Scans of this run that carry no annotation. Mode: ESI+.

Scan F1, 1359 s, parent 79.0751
S, 33-100%	61.011	63.998
W, 0-8%	62.018	62.990

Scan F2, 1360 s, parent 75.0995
S, 33-100%	75.100
W, 0-8%	52.561	58.029	65.855	65.947	66.010	70.846

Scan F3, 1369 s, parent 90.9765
S, 33-100%	62.982	65.039	73.084

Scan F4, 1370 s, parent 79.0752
S, 33-100%	63.998
M, 8-33%	61.011	62.018
W, 0-8%	53.080	54.024	62.990

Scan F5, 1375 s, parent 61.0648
S, 33-100%	61.065	61.084
M, 8-33%	61.040

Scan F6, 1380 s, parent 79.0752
S, 33-100%	61.011	63.998
W, 0-8%	62.018	62.990	79.075

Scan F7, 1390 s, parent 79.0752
S, 33-100%	61.011	63.998
M, 8-33%	62.018
W, 0-8%	62.990

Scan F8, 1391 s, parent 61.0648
S, 33-100%	61.065	61.084
M, 8-33%	61.040

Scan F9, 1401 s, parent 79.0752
S, 33-100%	61.011	63.998
W, 0-8%	60.934	62.018	62.990	67.019

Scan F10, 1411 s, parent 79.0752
S, 33-100%	61.011	63.998
W, 0-8%	62.019	62.990	67.899

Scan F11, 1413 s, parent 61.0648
S, 33-100%	61.065
W, 0-8%	53.986

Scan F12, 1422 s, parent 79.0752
S, 33-100%	61.011	63.998
M, 8-33%	62.019
W, 0-8%	62.990	77.005

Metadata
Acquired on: Q Exactive HF
Study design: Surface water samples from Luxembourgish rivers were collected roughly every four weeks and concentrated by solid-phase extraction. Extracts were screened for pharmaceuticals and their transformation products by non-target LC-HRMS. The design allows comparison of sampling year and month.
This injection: setting: river, Luxembourg monitoring; method: LC-HRMS Q Exactive HF, positive mode; extract: solid-phase extraction (HLB disk), acetonitrile/water 10:90; material: river surface water
Study: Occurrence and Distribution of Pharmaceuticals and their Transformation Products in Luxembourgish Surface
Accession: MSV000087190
